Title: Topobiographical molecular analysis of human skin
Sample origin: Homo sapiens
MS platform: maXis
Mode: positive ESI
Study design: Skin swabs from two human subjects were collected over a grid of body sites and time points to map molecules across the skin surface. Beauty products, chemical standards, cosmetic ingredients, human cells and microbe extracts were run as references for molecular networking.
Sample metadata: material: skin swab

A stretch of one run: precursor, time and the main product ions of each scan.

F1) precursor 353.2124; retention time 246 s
175.151 34
205.119 31
221.150 37
293.112 31
293.194 45
301.187 32
311.184 29
316.195 37
322.655 32
333.185 43
336.219 34
351.104 31
351.172 22
351.210 100

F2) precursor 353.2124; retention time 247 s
109.067 40
111.079 44
123.113 46
169.097 40
177.085 38
183.099 40
183.117 44
195.099 42
197.115 44
201.073 40
205.199 44
209.113 40
213.123 75
237.150 48
239.092 38
260.200 38
291.046 48
309.195 42
331.062 44
335.210 40
351.078 44
351.209 100

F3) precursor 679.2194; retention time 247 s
195.144 4
337.103 34
338.107 22
339.106 6
352.182 4
353.228 8
365.134 100
366.136 29
367.143 7
457.144 4

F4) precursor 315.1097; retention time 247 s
91.053 5
104.927 5
105.031 23
106.038 5
109.096 8
123.115 6
149.058 100
150.061 13
153.086 6
160.991 5
177.090 11
178.094 6
179.136 5
231.205 5
241.103 6
264.091 6
277.214 20
287.131 6
295.228 8
309.202 5
313.158 16
313.196 13

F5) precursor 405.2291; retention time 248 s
107.083 8
125.095 8
163.071 4
171.098 12
189.111 12
217.141 26
227.127 18
228.129 9
245.136 27
246.141 8
295.182 4
369.225 21
370.228 5
387.236 100
388.238 29
403.204 5

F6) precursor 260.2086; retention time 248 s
106.071 20
106.085 21
123.079 25
130.882 21
156.142 22
174.090 20
187.064 20
187.140 26
189.172 20
199.126 16
199.166 100
199.222 22
200.169 17
202.183 20
202.867 19
208.080 25
208.143 19
223.129 19
234.113 27
240.221 22
241.085 23
258.221 19

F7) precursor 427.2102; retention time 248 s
105.070 59
131.084 66
136.119 49
159.079 54
178.921 56
178.998 56
220.140 56
223.135 51
225.103 51
233.072 56
267.124 56
272.096 56
308.193 54
322.094 54
336.080 49
384.052 56
388.754 51
405.128 54
407.248 54
407.332 51
425.154 100
425.245 95

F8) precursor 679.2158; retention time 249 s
91.059 5
150.061 4
225.918 4
244.054 5
291.148 4
337.102 63
338.107 23
353.160 4
365.133 100
366.136 29
367.139 6
369.188 5
415.750 5
424.191 4
434.254 4
469.047 4
616.380 5

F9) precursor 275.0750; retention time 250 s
105.029 58
107.087 61
121.098 61
127.104 61
134.076 86
149.985 69
163.003 61
163.071 64
171.136 61
206.063 56
215.064 56
217.074 58
225.091 67
231.112 78
231.208 64
232.073 67
233.150 58
237.055 56
259.156 100
267.144 64
271.133 72
273.130 67

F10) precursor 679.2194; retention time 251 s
337.102 74
338.105 13
339.107 5
365.132 100
365.190 4
366.136 25

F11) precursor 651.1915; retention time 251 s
125.062 5
138.074 4
226.145 5
233.074 5
295.134 5
308.102 5
322.248 4
337.102 100
338.107 31
339.110 11
355.125 5
365.132 7
401.750 4
429.737 5
435.232 4
480.269 5
512.625 4
515.257 4
551.162 5
616.148 4
621.623 4
649.380 7

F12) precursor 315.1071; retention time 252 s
105.032 44
106.037 6
112.048 5
149.058 100
150.062 14
163.112 5
177.089 7
178.092 7
216.068 4
225.067 5
234.083 4
240.903 4
248.115 5
298.116 4
313.164 9

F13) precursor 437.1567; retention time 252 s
106.036 15
109.067 14
117.069 27
122.074 13
132.095 15
133.104 14
145.059 15
225.879 13
227.112 14
235.131 35
249.998 15
262.153 14
276.208 13
308.140 13
317.130 14
334.111 15
377.156 100
378.156 16
379.156 13
404.700 15
435.235 36
435.271 46

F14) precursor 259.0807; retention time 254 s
91.074 49
105.031 49
111.080 49
119.083 58
125.093 44
131.109 51
137.025 49
137.056 47
153.022 67
162.100 49
163.075 58
164.074 91
171.031 56
171.096 51
206.026 47
210.084 51
217.086 49
219.215 44
219.998 44
226.091 80
239.058 60
257.246 100

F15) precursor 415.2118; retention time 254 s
97.068 18
143.103 18
162.060 16
171.104 26
173.107 20
174.099 18
177.088 29
189.110 29
215.023 18
219.100 29
227.125 100
245.136 16
246.140 29
261.107 26
262.102 16
289.173 17
302.063 18
357.947 17
376.219 18
377.223 18
397.220 55
398.228 17

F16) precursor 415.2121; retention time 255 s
97.097 23
125.095 27
143.000 20
171.104 32
189.110 50
190.109 32
197.051 20
201.037 20
208.106 22
217.086 19
222.895 21
227.126 100
239.125 20
259.090 28
261.107 72
262.113 30
267.158 19
273.114 20
296.098 19
397.219 42
398.235 26
412.383 21

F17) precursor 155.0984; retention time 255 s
95.046 6
95.086 4
99.041 7
107.084 5
109.061 6
109.099 100
110.104 11
113.058 6
119.090 5
137.095 22
138.098 7
142.056 4

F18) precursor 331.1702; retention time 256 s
100.041 5
105.031 19
107.085 4
129.057 5
133.102 6
149.058 100
150.060 23
150.100 4
160.074 5
177.089 12
186.127 4
190.887 5
209.200 4
215.171 5
226.212 6
263.097 4
277.213 5
280.204 4
311.034 5
313.134 4
329.158 4

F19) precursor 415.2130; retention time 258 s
98.099 17
109.102 15
115.060 16
116.998 18
125.095 30
149.062 16
171.098 53
172.103 27
175.108 25
177.085 16
189.108 89
227.126 100
235.129 36
244.104 17
261.110 21
269.201 20
305.205 19
334.118 16
385.136 16
387.066 16
397.218 24
401.217 16

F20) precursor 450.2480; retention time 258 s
98.105 7
111.075 8
125.094 7
189.087 7
227.053 7
227.126 81
228.130 16
245.137 48
246.139 13
260.999 7
291.144 9
369.156 7
397.220 37
398.221 13
399.226 7
409.068 8
413.122 8
415.228 100
416.235 23
417.232 10
448.172 7
450.250 15

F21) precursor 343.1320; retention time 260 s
105.032 56
106.037 8
163.073 100
164.076 14
244.151 4
252.200 4
273.176 4
303.042 4

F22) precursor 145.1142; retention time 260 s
99.074 8
103.074 100
104.078 10
105.068 9
109.099 38
115.074 41
116.074 10
117.090 50
119.098 11
121.083 8
122.022 8
125.090 8
126.972 10
127.111 33

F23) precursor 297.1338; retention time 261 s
95.028 4
107.047 100
108.052 7
109.054 9
121.065 4
133.063 12
158.073 4
167.993 4
185.149 4
199.133 4
235.124 4
257.244 13
259.072 5
269.107 5
277.213 8
278.111 4
285.104 4
287.135 4

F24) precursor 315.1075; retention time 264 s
105.032 45
106.038 9
125.057 5
131.944 5
149.058 100
150.062 13
151.063 4
151.139 5
156.087 5
177.088 6
181.092 5
181.119 5
189.112 8
197.009 5
241.202 5
249.212 5
256.057 7
270.094 6
281.210 5
298.982 7
309.206 6
313.160 13

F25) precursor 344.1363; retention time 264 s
99.078 4
104.106 5
105.032 52
106.038 9
125.090 4
127.073 5
137.056 4
141.090 4
163.073 100
164.075 17
211.130 15
275.194 5
279.130 5
283.023 4
291.187 4
293.206 5
307.185 8
327.088 4
342.172 4

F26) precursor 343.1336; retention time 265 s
105.032 47
106.036 9
157.135 4
163.072 100
164.078 10
293.204 5
323.083 4

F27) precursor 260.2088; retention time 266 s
106.086 100
107.088 16
118.093 16
139.074 13
155.143 23
160.998 14
163.071 14
198.186 15
199.169 36
200.172 16
205.145 12
210.063 14
225.183 15
237.073 13
241.125 13
242.208 22
244.138 12
249.168 16
255.103 13

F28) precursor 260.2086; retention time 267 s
88.075 8
106.085 100
107.090 18
115.039 7
131.083 8
146.993 7
149.095 9
155.139 12
199.165 42
200.170 12
201.173 9
207.140 7
210.156 8
217.080 7
220.105 7
231.162 8
233.077 7
242.209 19
243.223 8
245.121 9
249.074 7
258.236 8

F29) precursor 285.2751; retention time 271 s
111.117 10
117.092 11
133.070 12
141.090 11
141.954 10
159.999 10
171.047 10
177.016 10
183.169 10
184.077 12
191.178 16
201.183 11
211.131 12
220.078 10
223.126 10
233.150 11
240.230 100
241.235 34
253.141 12
264.088 10
264.159 12
276.158 10

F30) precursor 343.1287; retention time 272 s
105.032 35
106.035 4
163.073 100
164.075 15
168.114 5
263.162 4

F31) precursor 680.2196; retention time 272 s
107.080 4
337.100 61
338.106 14
339.111 9
363.176 4
365.133 100
365.205 4
366.135 45
367.143 6

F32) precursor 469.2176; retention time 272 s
91.053 94
98.983 39
158.068 39
165.088 39
215.101 39
223.002 39
233.077 39
249.043 43
253.078 47
261.107 100
281.136 43
286.065 47
294.939 39
337.094 39
353.283 39
412.291 41
415.194 47
433.250 43
449.748 41
451.301 41
467.260 43
467.300 65

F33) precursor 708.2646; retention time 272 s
133.100 5
184.077 5
191.107 6
249.102 5
291.077 5
325.210 6
335.202 5
363.214 6
365.133 100
366.136 28
367.141 14
367.203 6
374.716 6
394.301 5
397.097 6
411.266 5
481.268 6
553.241 5
592.499 5
612.669 6
661.589 5
704.293 5

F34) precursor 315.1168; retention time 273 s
105.033 34
106.036 6
109.060 6
132.001 6
134.985 4
139.069 5
149.058 100
150.061 16
169.100 4
178.101 6
181.065 6
221.109 5
228.092 5
247.064 5
251.127 5
259.165 5
261.185 5
264.082 5
277.173 5
281.169 8
293.078 6
313.161 11

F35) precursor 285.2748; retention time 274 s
104.082 9
105.043 9
113.056 10
141.027 9
147.981 10
151.927 11
163.145 9
165.129 10
166.140 10
185.114 10
191.113 11
222.124 12
240.231 100
241.231 33
242.234 19
248.245 10
249.215 10
260.136 12
261.050 11
267.059 11
270.279 19
275.135 12

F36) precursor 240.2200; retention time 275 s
95.086 6
105.033 21
106.034 7
109.098 5
117.007 4
121.099 4
123.042 6
123.115 5
128.025 7
143.022 7
155.021 5
163.073 100
164.076 15
165.086 9
169.053 5
173.094 5
179.144 5
183.171 11
184.174 11
185.130 5
205.156 4
229.081 6

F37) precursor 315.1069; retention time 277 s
95.048 5
105.032 27
106.035 5
139.114 5
143.989 4
149.058 100
150.059 10
177.089 12
190.992 4
216.995 4
217.080 4
227.091 4
255.091 4
258.100 4
266.125 4
277.214 6
296.194 4
313.159 6

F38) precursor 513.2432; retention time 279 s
137.128 87
161.094 67
179.083 77
229.088 67
239.162 77
258.151 67
276.171 73
283.160 77
309.968 67
312.227 70
321.249 87
322.116 77
334.140 67
341.702 73
355.094 83
355.222 73
362.123 77
363.252 87
363.320 70
366.000 67
398.052 67
407.059 100

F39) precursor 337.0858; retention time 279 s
104.998 10
109.063 10
133.975 10
150.058 21
156.092 14
195.069 14
197.009 19
201.006 10
211.099 12
215.055 11
224.006 10
227.019 12
243.092 11
243.139 12
269.065 11
313.065 12
316.131 15
318.189 13
319.101 11
319.264 12
335.182 45
335.214 100

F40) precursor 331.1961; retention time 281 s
105.032 11
106.036 5
125.093 6
149.058 100
150.062 10
171.097 20
279.193 6
288.082 4

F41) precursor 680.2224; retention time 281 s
337.102 43
338.104 12
365.133 100
366.136 23
367.134 5

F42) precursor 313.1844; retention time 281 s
105.032 30
107.045 6
113.100 7
125.090 6
135.971 6
149.058 100
149.139 7
150.062 19
155.103 6
172.093 7
173.115 7
193.088 7
193.159 8
194.087 6
194.947 7
195.110 6
255.202 6
271.260 12
278.081 6
279.200 11
289.187 7
293.200 7

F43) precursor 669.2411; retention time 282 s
115.103 42
117.065 48
129.063 42
157.097 48
163.069 65
169.095 100
191.027 52
208.117 50
288.163 42
297.204 46
317.225 48
365.132 50
446.264 50
486.279 50
496.300 48
501.794 42
579.380 50
609.303 44
615.344 44
619.553 48
647.520 56
667.370 67

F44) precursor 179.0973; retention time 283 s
101.093 24
105.034 75
106.036 23
107.041 31
107.070 44
109.025 24
114.969 30
115.007 29
117.069 25
118.075 21
123.043 70
123.080 30
138.056 24
158.972 24
161.054 25
161.097 54
162.097 23
163.131 43
173.037 27
177.088 100
177.133 27
177.157 26

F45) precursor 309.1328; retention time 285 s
103.052 37
118.039 28
133.064 54
137.058 62
141.068 32
145.061 37
147.042 43
147.079 43
157.061 29
161.056 46
162.068 47
170.068 27
178.078 39
185.095 54
201.091 36
213.090 29
221.058 26
235.073 100
256.098 35
267.100 54
277.122 45
291.194 50

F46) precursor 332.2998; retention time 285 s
105.032 30
106.031 5
141.114 4
149.057 100
150.061 17
159.112 5
177.125 5
198.110 5
201.110 6
202.104 5
218.106 5
237.165 4
240.224 4
314.293 4
316.149 4

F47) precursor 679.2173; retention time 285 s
337.102 49
338.102 17
365.133 100
366.137 19
367.141 11

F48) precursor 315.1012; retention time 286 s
105.032 45
106.040 9
109.029 6
125.093 6
139.069 6
148.046 6
149.057 100
150.061 14
151.061 6
171.031 6
177.090 7
178.094 6
209.047 7
239.156 7
242.194 6
245.062 6
258.103 7
274.927 6
276.198 6
292.146 6
297.067 6
313.155 14

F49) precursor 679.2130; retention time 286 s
337.103 43
338.102 12
339.104 4
365.132 100
366.140 30
367.135 4

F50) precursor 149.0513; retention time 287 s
105.032 100
105.068 10
130.006 9
131.932 14
133.026 12
138.044 12
140.063 16

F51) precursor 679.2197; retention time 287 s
337.102 88
338.105 14
365.133 100
366.137 29
367.139 4

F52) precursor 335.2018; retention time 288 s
91.057 29
103.046 22
106.036 24
115.052 24
135.114 22
149.059 45
150.060 100
151.063 55
161.026 25
177.965 25
184.020 26
191.082 24
223.092 26
233.083 48
240.076 26
261.092 24
271.139 26
279.229 28
295.028 27
309.027 32
333.200 91

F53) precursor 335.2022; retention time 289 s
105.026 14
106.036 21
119.845 12
121.065 10
149.058 34
150.061 100
151.085 12
153.020 12
169.077 10
171.141 12
184.063 11
184.090 10
209.050 10
209.116 12
231.946 11
239.070 11
240.184 11
260.177 11
267.092 12
275.032 11
312.135 11
333.179 12

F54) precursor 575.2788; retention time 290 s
97.102 16
213.110 16
227.126 34
233.071 18
245.136 11
261.108 56
332.145 11
337.102 100
338.104 17
365.133 44
366.137 11
387.202 23
388.200 11
401.216 18
492.776 11
521.275 14
539.276 16
540.285 13
557.290 30
558.287 12
573.285 11
573.334 17

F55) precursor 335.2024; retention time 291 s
105.031 43
106.034 22
149.056 100
150.062 64
151.064 22
155.018 24
158.924 22
187.102 24
188.099 29
189.889 26
197.151 21
205.091 24
213.112 21
215.133 27
230.070 21
232.101 21
241.156 22
256.162 24
257.101 23
277.097 26
305.157 23
333.196 31

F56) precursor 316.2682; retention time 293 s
99.047 6
105.032 51
105.055 6
106.033 6
109.100 5
126.100 5
147.114 5
149.023 5
149.058 100
150.060 15
151.068 5
177.088 10
178.097 9
205.119 5
221.150 5
236.101 5
238.226 6
250.120 6
251.197 15
280.190 7
280.224 6
280.260 13

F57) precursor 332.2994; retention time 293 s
105.032 28
106.037 6
135.124 5
149.058 100
150.059 13
151.071 6
152.040 5
173.116 5
182.132 6
186.108 5
193.158 5
199.144 5
215.020 4
216.158 5
229.103 5
246.224 6
249.021 4
249.046 5
270.278 7
275.082 5
313.201 8
330.296 6

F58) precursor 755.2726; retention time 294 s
119.084 67
121.065 94
124.083 53
129.069 86
141.064 53
148.119 51
221.124 69
227.130 53
243.145 49
268.087 51
319.090 51
337.065 51
348.205 49
365.137 100
395.179 67
461.948 53
472.299 63
490.119 73
586.306 55
612.266 61
636.704 53
723.428 53

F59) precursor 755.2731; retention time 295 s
101.057 33
105.070 35
117.065 42
141.069 38
169.095 38
184.120 35
195.118 100
209.047 39
236.098 35
253.149 52
288.288 41
294.056 36
296.098 59
316.008 38
337.109 100
365.133 42
371.088 41
374.212 44
540.234 36
569.279 42
675.314 39
753.276 41

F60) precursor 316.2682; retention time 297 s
91.055 7
103.052 7
104.913 7
105.031 34
106.034 28
129.055 10
143.107 7
149.058 100
149.091 8
150.059 18
152.116 8
161.127 7
165.162 7
177.087 38
189.097 7
191.006 8
192.007 8
280.261 27
281.264 14
297.060 7
298.273 22
309.157 7

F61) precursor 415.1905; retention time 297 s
91.052 7
105.064 5
107.084 6
117.071 5
119.084 100
120.086 16
129.050 4
135.080 12
147.063 4
163.079 4
185.076 4
187.106 4
285.132 5
341.200 9
377.245 7
395.411 5
400.193 5

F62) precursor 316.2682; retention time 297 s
105.032 41
106.035 11
132.912 6
134.946 5
149.058 100
150.060 18
163.010 5
167.066 5
177.087 12
179.922 6
187.148 6
197.193 6
200.043 5
213.082 5
232.828 6
261.188 6
279.133 5
280.255 6
298.274 8
299.147 6
299.254 6
314.174 5

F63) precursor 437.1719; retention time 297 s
137.058 76
141.114 69
150.024 90
159.029 76
193.113 72
196.123 90
215.997 76
277.150 83
297.176 86
301.221 83
302.146 100
325.192 69
334.209 76
337.101 76
396.356 69
399.072 90
412.141 76
419.235 72
421.230 69
423.303 72
435.274 72
435.311 76
